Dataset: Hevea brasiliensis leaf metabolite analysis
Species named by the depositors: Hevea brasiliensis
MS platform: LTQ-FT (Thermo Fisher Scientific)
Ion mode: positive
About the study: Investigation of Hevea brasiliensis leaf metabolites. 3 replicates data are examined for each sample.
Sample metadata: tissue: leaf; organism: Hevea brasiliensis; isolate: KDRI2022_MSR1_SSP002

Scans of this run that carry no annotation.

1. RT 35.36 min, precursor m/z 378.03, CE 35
big peaks [33-100%] | 309.97

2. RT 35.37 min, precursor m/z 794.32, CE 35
big peaks [33-100%] | 387.22	553.52	595.98	631.40	632.35	764.13	775.54	776.35
mid-size peaks [8-33%] | 385.11	416.82	551.17	579.28	596.71	661.80	680.02	726.32	731.09	758.21	761.44	762.18	763.17	769.91

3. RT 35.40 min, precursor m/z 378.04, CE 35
big peaks [33-100%] | 309.94

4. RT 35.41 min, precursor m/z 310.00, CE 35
big peaks [33-100%] | 246.06	267.92	281.98
mid-size peaks [8-33%] | 201.98	203.97	244.04	247.06
small peaks [0-8%] | 177.06	208.02	209.04	245.21

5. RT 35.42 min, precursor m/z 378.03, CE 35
big peaks [33-100%] | 309.97

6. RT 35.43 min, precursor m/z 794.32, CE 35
big peaks [33-100%] | 417.11	579.07	596.57	761.25	762.24	775.51	776.42	778.64
mid-size peaks [8-33%] | 384.98	387.26	401.05	512.32	568.13	599.42	632.18	633.18	722.21	747.96	749.27	763.24	765.33	770.24

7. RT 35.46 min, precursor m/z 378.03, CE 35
big peaks [33-100%] | 309.95

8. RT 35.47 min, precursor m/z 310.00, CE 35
big peaks [33-100%] | 246.06	267.95	282.01
mid-size peaks [8-33%] | 202.03	204.04	244.05	247.06
small peaks [0-8%] | 177.01	208.10	209.13	245.09

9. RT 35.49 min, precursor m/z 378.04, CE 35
big peaks [33-100%] | 309.96

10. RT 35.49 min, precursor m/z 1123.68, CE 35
big peaks [33-100%] | 1065.62
mid-size peaks [8-33%] | 1105.64
small peaks [0-8%] | 994.60	1037.65

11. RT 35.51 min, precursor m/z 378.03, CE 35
big peaks [33-100%] | 310.00

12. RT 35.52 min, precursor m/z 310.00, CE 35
big peaks [33-100%] | 245.96	267.92	281.99
mid-size peaks [8-33%] | 202.09	204.00	244.03	247.03
small peaks [0-8%] | 176.98	208.10	209.09

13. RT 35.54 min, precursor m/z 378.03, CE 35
big peaks [33-100%] | 310.01

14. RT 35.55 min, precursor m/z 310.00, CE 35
big peaks [33-100%] | 246.09	267.94	282.00
mid-size peaks [8-33%] | 202.02	204.10	244.02	247.08
small peaks [0-8%] | 177.06	208.08	209.08	245.08

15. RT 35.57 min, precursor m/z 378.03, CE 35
big peaks [33-100%] | 310.00

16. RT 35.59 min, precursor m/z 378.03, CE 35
big peaks [33-100%] | 309.97

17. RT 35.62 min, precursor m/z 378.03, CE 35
big peaks [33-100%] | 310.00

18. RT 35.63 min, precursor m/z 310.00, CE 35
big peaks [33-100%] | 246.07	267.91	282.00
mid-size peaks [8-33%] | 202.06	203.95	244.05	247.07
small peaks [0-8%] | 177.01	208.07	209.09	245.23

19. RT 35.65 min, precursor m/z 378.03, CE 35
big peaks [33-100%] | 309.95

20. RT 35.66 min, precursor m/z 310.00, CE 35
big peaks [33-100%] | 246.07	267.93	281.99
mid-size peaks [8-33%] | 202.00	203.98	244.05	245.22	247.16
small peaks [0-8%] | 177.00	208.08	209.08

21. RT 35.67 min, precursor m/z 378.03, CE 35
big peaks [33-100%] | 309.98

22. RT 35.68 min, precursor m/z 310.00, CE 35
big peaks [33-100%] | 246.07	267.91	282.00
mid-size peaks [8-33%] | 202.00	203.98	244.06	247.07
small peaks [0-8%] | 177.08	208.07	209.17	245.17

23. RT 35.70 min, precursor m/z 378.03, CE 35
big peaks [33-100%] | 309.96

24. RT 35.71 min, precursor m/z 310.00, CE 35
big peaks [33-100%] | 246.05	267.92	282.01
mid-size peaks [8-33%] | 202.05	203.99	244.03
small peaks [0-8%] | 177.07	208.06	209.08	245.20	247.05

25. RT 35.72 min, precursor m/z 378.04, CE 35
big peaks [33-100%] | 309.96

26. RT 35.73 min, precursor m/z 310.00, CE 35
big peaks [33-100%] | 246.06	267.89	281.98
mid-size peaks [8-33%] | 202.05	204.00	244.04	247.15
small peaks [0-8%] | 177.04	208.10	209.07	245.20

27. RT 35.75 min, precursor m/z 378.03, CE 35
big peaks [33-100%] | 309.96

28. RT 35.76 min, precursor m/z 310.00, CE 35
big peaks [33-100%] | 246.08	267.96	282.02
mid-size peaks [8-33%] | 202.06	203.95	244.07
small peaks [0-8%] | 177.07	208.08	209.11	245.20	247.17

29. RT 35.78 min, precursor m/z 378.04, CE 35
big peaks [33-100%] | 309.97

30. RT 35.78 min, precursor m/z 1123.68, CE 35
big peaks [33-100%] | 1065.64
mid-size peaks [8-33%] | 1105.65
small peaks [0-8%] | 994.60

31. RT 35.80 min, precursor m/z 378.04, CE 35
big peaks [33-100%] | 309.98

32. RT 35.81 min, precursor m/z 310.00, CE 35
big peaks [33-100%] | 246.07	267.92	281.99
mid-size peaks [8-33%] | 201.99	204.04	244.05	247.08
small peaks [0-8%] | 177.07	208.09	209.10	245.21

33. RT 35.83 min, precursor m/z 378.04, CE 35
big peaks [33-100%] | 309.98

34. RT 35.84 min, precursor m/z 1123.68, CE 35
big peaks [33-100%] | 1065.62
mid-size peaks [8-33%] | 1105.65
small peaks [0-8%] | 994.60

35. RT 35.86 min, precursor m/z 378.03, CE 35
big peaks [33-100%] | 310.05

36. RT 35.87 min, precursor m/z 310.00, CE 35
big peaks [33-100%] | 246.07	267.93	282.01
mid-size peaks [8-33%] | 201.98	204.10	244.07	247.13
small peaks [0-8%] | 177.07	208.13	209.11	245.06

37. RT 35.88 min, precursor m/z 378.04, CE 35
big peaks [33-100%] | 309.95

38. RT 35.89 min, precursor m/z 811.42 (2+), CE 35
big peaks [33-100%] | 680.50	736.66
mid-size peaks [8-33%] | 666.14	679.84	723.10	737.47	788.24	793.22	1164.48	1165.56
small peaks [0-8%] | 722.38	727.74	789.01	801.73	1065.50	1066.50	1166.60	1221.54	1222.55

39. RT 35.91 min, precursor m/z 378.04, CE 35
big peaks [33-100%] | 309.97

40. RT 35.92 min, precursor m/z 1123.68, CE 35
big peaks [33-100%] | 1065.63
mid-size peaks [8-33%] | 1105.64
small peaks [0-8%] | 994.58

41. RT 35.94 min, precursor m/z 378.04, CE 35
big peaks [33-100%] | 309.97

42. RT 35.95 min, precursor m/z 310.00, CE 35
big peaks [33-100%] | 246.05	267.94	282.02
mid-size peaks [8-33%] | 202.01	204.05	244.03
small peaks [0-8%] | 176.97	208.08	209.08	245.26	247.06

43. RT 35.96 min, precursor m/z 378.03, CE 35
big peaks [33-100%] | 309.99

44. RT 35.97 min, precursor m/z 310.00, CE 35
big peaks [33-100%] | 246.06	267.98	282.01
mid-size peaks [8-33%] | 202.10	204.06	244.06	245.21	247.15
small peaks [0-8%] | 177.07	208.09	209.11

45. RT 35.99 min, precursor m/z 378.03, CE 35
big peaks [33-100%] | 309.99

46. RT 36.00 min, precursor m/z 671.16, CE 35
big peaks [33-100%] | 207.09	303.08	369.22
mid-size peaks [8-33%] | 351.14	368.57	516.17	519.24	548.22	639.33
small peaks [0-8%] | 345.09	491.22	652.41	653.20

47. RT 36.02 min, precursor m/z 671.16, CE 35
big peaks [33-100%] | 207.09	303.09	369.02
mid-size peaks [8-33%] | 351.05
small peaks [0-8%] | 516.23	639.30

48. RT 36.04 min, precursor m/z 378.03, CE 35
big peaks [33-100%] | 310.00

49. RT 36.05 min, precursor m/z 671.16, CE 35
big peaks [33-100%] | 207.07	303.09	369.16
mid-size peaks [8-33%] | 351.14	516.34	548.18	639.28	653.30
small peaks [0-8%] | 345.18	368.39	509.32

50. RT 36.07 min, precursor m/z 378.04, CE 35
big peaks [33-100%] | 309.97

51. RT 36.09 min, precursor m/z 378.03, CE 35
big peaks [33-100%] | 309.98

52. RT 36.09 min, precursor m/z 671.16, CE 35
big peaks [33-100%] | 207.13	303.17	491.30	509.40	516.22	548.28	639.20	653.34
mid-size peaks [8-33%] | 329.12	351.25	368.67	369.29	444.24	451.86	493.41	551.31	625.05	652.59	655.99
small peaks [0-8%] | 345.05	450.89	519.37

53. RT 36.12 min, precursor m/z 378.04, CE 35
big peaks [33-100%] | 309.99

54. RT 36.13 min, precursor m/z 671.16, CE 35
big peaks [33-100%] | 303.15	451.07	451.69	458.17	458.79	491.36	509.34	516.24	548.20	639.30	653.17
mid-size peaks [8-33%] | 207.15	329.11	351.22	368.60	409.23	444.29	493.50	549.31	551.42	625.16	627.35

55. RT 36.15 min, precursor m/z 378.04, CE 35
big peaks [33-100%] | 309.96

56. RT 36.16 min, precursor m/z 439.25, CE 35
big peaks [33-100%] | 277.13	421.28
mid-size peaks [8-33%] | 259.20	273.00	308.25	309.13	329.31	339.30	345.22	411.17	422.63	424.15
small peaks [0-8%] | 129.17	144.95	345.97	365.43	381.50	399.78	409.22	425.30	428.20	430.92

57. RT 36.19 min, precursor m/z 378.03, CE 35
big peaks [33-100%] | 309.98

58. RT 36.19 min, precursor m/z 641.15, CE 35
big peaks [33-100%] | 623.37
mid-size peaks [8-33%] | 303.30	385.11	429.39	595.19	597.22	608.53	609.49	613.29	622.74
small peaks [0-8%] | 339.18	345.18	397.25	411.13	448.25	479.38	581.27	591.26	611.14

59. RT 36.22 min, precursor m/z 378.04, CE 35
big peaks [33-100%] | 309.98

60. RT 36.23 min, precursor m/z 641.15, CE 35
big peaks [33-100%] | 623.27
mid-size peaks [8-33%] | 303.04	339.05	411.39	429.32	461.32	595.26	597.25	608.20	609.30	613.34
small peaks [0-8%] | 195.07	385.07	448.35	479.32	515.50	581.12	611.25

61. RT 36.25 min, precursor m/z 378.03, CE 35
big peaks [33-100%] | 309.98

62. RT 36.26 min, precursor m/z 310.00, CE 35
big peaks [33-100%] | 246.05	267.92	281.95
mid-size peaks [8-33%] | 201.99	204.03	244.03	245.20	247.14
small peaks [0-8%] | 177.11	208.09	209.08

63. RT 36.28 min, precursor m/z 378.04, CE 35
big peaks [33-100%] | 309.97
